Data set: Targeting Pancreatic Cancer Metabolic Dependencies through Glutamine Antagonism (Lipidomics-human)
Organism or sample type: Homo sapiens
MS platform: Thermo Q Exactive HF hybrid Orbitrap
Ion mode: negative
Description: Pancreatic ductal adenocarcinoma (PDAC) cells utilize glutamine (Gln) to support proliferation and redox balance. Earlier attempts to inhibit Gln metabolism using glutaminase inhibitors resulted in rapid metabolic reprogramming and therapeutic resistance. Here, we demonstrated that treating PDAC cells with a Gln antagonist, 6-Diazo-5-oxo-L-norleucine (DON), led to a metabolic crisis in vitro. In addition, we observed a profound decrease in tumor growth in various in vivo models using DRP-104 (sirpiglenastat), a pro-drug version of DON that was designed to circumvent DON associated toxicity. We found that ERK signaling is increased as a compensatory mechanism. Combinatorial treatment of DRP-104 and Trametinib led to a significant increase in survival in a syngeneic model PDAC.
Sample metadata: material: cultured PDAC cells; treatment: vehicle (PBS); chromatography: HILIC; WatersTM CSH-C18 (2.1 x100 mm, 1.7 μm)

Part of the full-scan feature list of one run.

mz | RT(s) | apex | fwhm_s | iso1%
121.5230 | 445 | 4.0e4 | 4 | -
249.8922 | 445 | 3.2e4 | 11 | -
94.9914 | 445 | 2.2e4 | 11 | -
77.7723 | 447 | 3.8e4 | 6 | -
420.1221 | 447 | 2.0e4 | 46 | -
146.9323 | 448 | 5.8e4 | 8 | -
137.0742 | 448 | 4.4e4 | 18 | -
77.7485 | 448 | 3.0e4 | 8 | -
77.7370 | 448 | 2.6e4 | 13 | -
339.9259 | 448 | 2.4e4 | 11 | -
121.5440 | 448 | 2.3e4 | 10 | -
91.0050 | 448 | 2.0e4 | 46 | -
228.9769 | 448 | 1.9e4 | 13 | -
234.9938 | 449 | 4.3e4 | 13 | -
77.7491 | 449 | 3.9e4 | 8 | -
486.0022 | 449 | 2.6e4 | 18 | -
199.0757 | 449 | 1.9e4 | 26 | -
114.9350 | 450 | 7.1e4 | 28 | -
146.9976 | 450 | 4.5e4 | 18 | -
137.1327 | 450 | 3.7e4 | 20 | -
136.0996 | 450 | 3.6e4 | 18 | -
127.6911 | 450 | 2.8e4 | 11 | -
128.3784 | 450 | 2.8e4 | 11 | -
131.0351 | 450 | 2.1e4 | 9 | -
194.8678 | 450 | 2.0e4 | 26 | -
121.4775 | 452 | 5.1e4 | 18 | -
258.0916 | 452 | 3.2e4 | 18 | -
129.0307 | 452 | 2.9e4 | 14 | -
77.7833 | 452 | 2.8e4 | 5 | -
89.0080 | 452 | 2.7e4 | 6 | -
295.0239 | 452 | 1.9e4 | 15 | -
102.0550 | 452 | 1.9e4 | 10 | -
183.9916 | 453 | 6.1e4 | 19 | -
438.1327 | 453 | 5.9e4 | 37 | -
112.9843 | 453 | 5.6e4 | 127 | -
77.7490 | 453 | 4.0e4 | 8 | -
157.1218 | 453 | 3.4e4 | 55 | -
485.9944 | 453 | 2.5e4 | 26 | -
121.5208 | 453 | 2.3e4 | 10 | -
121.4988 | 453 | 2.1e4 | 6 | -
306.0753 | 453 | 2.0e4 | 41 | -
196.8659 | 453 | 1.8e4 | 55 | -
121.4788 | 454 | 4.3e4 | 8 | -
77.7716 | 454 | 3.8e4 | 9 | -
301.0407 | 454 | 3.3e4 | 13 | -
121.4559 | 454 | 2.6e4 | 11 | -
121.5447 | 454 | 2.1e4 | 19 | -
386.1304 | 456 | 7.8e4 | 10 | 17
77.7824 | 456 | 2.9e4 | 14 | -
76.9810 | 456 | 2.3e4 | 20 | -
121.5217 | 457 | 4.8e4 | 21 | -
77.7484 | 457 | 3.8e4 | 11 | -
255.9804 | 457 | 3.7e4 | 15 | -
223.9841 | 457 | 3.4e4 | 14 | -
121.4992 | 457 | 3.1e4 | 6 | -
109.0396 | 457 | 2.7e4 | 20 | -
317.0056 | 457 | 2.4e4 | 11 | -
129.0632 | 457 | 2.2e4 | 15 | -
289.9559 | 457 | 2.1e4 | 15 | -
323.0222 | 457 | 2.0e4 | 13 | -
91.0365 | 457 | 1.9e4 | 19 | -
418.0963 | 457 | 1.8e4 | 10 | -
129.0316 | 457 | 1.8e4 | 8 | -
77.7708 | 458 | 4.0e4 | 6 | -
167.0569 | 458 | 2.6e4 | 18 | -
330.0680 | 458 | 2.3e4 | 14 | -
121.0509 | 458 | 2.0e4 | 10 | -
121.4568 | 458 | 1.8e4 | 18 | -
77.7371 | 459 | 2.2e4 | 8 | -
111.0189 | 459 | 2.0e4 | 17 | -
205.8314 | 459 | 1.8e4 | 23 | -
132.8663 | 460 | 3.5e4 | 24 | -
289.0544 | 460 | 3.2e4 | 14 | 14
121.5225 | 462 | 3.8e4 | 22 | -
194.9387 | 462 | 2.5e4 | 10 | -
125.8990 | 463 | 5.3e4 | 22 | -
162.9590 | 463 | 4.1e4 | 34 | -
77.7714 | 463 | 2.9e4 | 6 | -
77.7830 | 463 | 2.3e4 | 15 | -
132.8670 | 463 | 2.0e4 | 43 | -
77.7378 | 463 | 1.7e4 | 13 | -
128.0595 | 464 | 5.1e4 | 4 | -
281.1108 | 464 | 3.9e4 | 14 | -
121.4787 | 464 | 3.5e4 | 10 | -
77.7492 | 464 | 2.8e4 | 7 | -
121.5003 | 464 | 2.2e4 | 9 | -
134.8636 | 464 | 2.2e4 | 9 | -
167.0572 | 464 | 1.8e4 | 10 | -
215.0639 | 466 | 2.8e4 | 23 | -
131.0347 | 466 | 2.3e4 | 5 | -
94.9912 | 466 | 1.8e4 | 5 | -
77.7721 | 467 | 2.6e4 | 5 | -
134.8644 | 467 | 2.3e4 | 18 | -
155.9463 | 467 | 2.1e4 | 6 | -
128.0607 | 468 | 6.6e4 | 14 | -
128.0086 | 468 | 5.1e4 | 10 | -
137.0749 | 468 | 3.9e4 | 13 | -
136.0996 | 468 | 3.8e4 | 13 | -
121.5236 | 468 | 3.1e4 | 12 | -
77.7496 | 468 | 2.7e4 | 5 | -
76.9569 | 468 | 2.4e4 | 19 | -
94.9627 | 470 | 8.2e4 | 17 | -
290.1801 | 470 | 4.5e4 | 14 | -
172.9158 | 470 | 2.4e4 | 17 | -
165.0177 | 470 | 2.3e4 | 13 | -
94.9913 | 470 | 2.2e4 | 16 | -
204.0545 | 470 | 1.8e4 | 17 | -
96.9760 | 471 | 7.8e4 | 24 | -
187.0715 | 471 | 6.8e4 | 13 | -
121.4795 | 471 | 3.2e4 | 20 | -
91.0287 | 471 | 2.6e4 | 30 | -
109.0397 | 471 | 2.5e4 | 16 | -
198.9533 | 471 | 2.2e4 | 57 | -
210.0103 | 471 | 2.0e4 | 22 | -
304.0516 | 472 | 3.6e4 | 17 | -
169.0975 | 472 | 3.3e4 | 28 | -
121.5245 | 472 | 3.1e4 | 8 | -
136.1004 | 472 | 2.7e4 | 13 | -
77.7506 | 472 | 2.6e4 | 5 | -
77.7844 | 472 | 1.8e4 | 5 | -
118.9170 | 474 | 8.1e4 | 16 | -
194.9390 | 474 | 2.9e4 | 37 | -
76.9810 | 474 | 2.4e4 | 36 | -
172.9169 | 474 | 1.9e4 | 9 | -
114.9351 | 475 | 6.5e4 | 38 | -
217.8349 | 475 | 2.5e4 | 15 | -
337.0431 | 475 | 2.1e4 | 17 | -
196.0404 | 475 | 2.1e4 | 10 | -
194.8680 | 475 | 1.8e4 | 17 | -
126.0184 | 475 | 1.8e4 | 15 | -
199.0757 | 475 | 1.8e4 | 29 | -
215.8367 | 476 | 5.1e4 | 16 | -
164.0708 | 476 | 3.1e4 | 21 | -
121.5222 | 476 | 2.8e4 | 8 | -
224.8024 | 476 | 2.1e4 | 12 | -
77.7831 | 476 | 2.0e4 | 5 | -
94.9961 | 477 | 8.1e4 | 28 | -
77.7490 | 477 | 2.3e4 | 6 | -
91.0364 | 477 | 1.9e4 | 28 | -
111.0077 | 477 | 1.8e4 | 24 | -
90.9858 | 477 | 1.8e4 | 32 | -
104.0339 | 479 | 6.5e4 | 14 | -
84.0442 | 479 | 4.5e4 | 15 | -
146.9652 | 479 | 4.3e4 | 11 | -
168.0269 | 479 | 4.2e4 | 10 | -
165.0183 | 479 | 3.7e4 | 27 | -
301.1192 | 479 | 3.5e4 | 8 | -
121.4786 | 479 | 3.2e4 | 19 | -
307.1334 | 479 | 2.2e4 | 11 | 32
94.9631 | 480 | 7.1e4 | 11 | -
315.0802 | 480 | 3.3e4 | 9 | -
77.7722 | 480 | 2.6e4 | 19 | -
107.9332 | 481 | 2.7e4 | 6 | -
317.0776 | 481 | 2.7e4 | 11 | -
121.5009 | 481 | 2.2e4 | 14 | -
397.9869 | 481 | 1.8e4 | 15 | -
137.0343 | 483 | 7.0e4 | 12 | -
93.0444 | 483 | 4.4e4 | 11 | -
320.0101 | 483 | 3.5e4 | 16 | -
77.7495 | 483 | 2.4e4 | 12 | -
203.0670 | 484 | 2.6e4 | 14 | -
154.0216 | 484 | 2.6e4 | 15 | -
90.9543 | 484 | 1.8e4 | 22 | -
135.9697 | 486 | 2.5e4 | 40 | -
228.0246 | 486 | 1.9e4 | 15 | -
222.0106 | 486 | 1.9e4 | 15 | -
77.7835 | 486 | 1.8e4 | 12 | -
325.0895 | 487 | 8.5e4 | 15 | -
331.1031 | 487 | 4.1e4 | 14 | -
319.0757 | 487 | 4.1e4 | 15 | -
124.9904 | 487 | 2.8e4 | 9 | -
194.0489 | 487 | 2.3e4 | 18 | -
77.7724 | 487 | 2.3e4 | 10 | -
203.1352 | 487 | 2.3e4 | 19 | -
149.0453 | 487 | 2.2e4 | 11 | -
153.0530 | 487 | 2.0e4 | 16 | -
121.5020 | 487 | 1.9e4 | 20 | -
121.4796 | 488 | 2.6e4 | 26 | -
239.0343 | 488 | 2.6e4 | 15 | -
124.9900 | 488 | 2.4e4 | 12 | -
156.0526 | 488 | 2.2e4 | 15 | -
233.0202 | 488 | 2.0e4 | 14 | -
109.0396 | 488 | 1.9e4 | 15 | -
132.8664 | 490 | 4.3e4 | 6 | -
164.0708 | 490 | 2.8e4 | 8 | -
121.5244 | 490 | 2.8e4 | 11 | -
165.0184 | 491 | 4.3e4 | 24 | -
121.0282 | 491 | 3.4e4 | 29 | -
155.0456 | 492 | 3.7e4 | 6 | -
265.0561 | 492 | 2.7e4 | 20 | -
121.5250 | 492 | 2.5e4 | 4 | -
444.0821 | 492 | 2.5e4 | 22 | 27
157.1227 | 492 | 2.5e4 | 43 | -
116.0496 | 492 | 2.0e4 | 8 | -
77.7506 | 492 | 1.9e4 | 5 | -
194.0496 | 492 | 1.8e4 | 8 | -
259.0391 | 492 | 1.8e4 | 19 | -
125.8985 | 494 | 4.4e4 | 10 | -
77.7498 | 494 | 2.8e4 | 28 | -
121.4805 | 494 | 2.4e4 | 5 | -
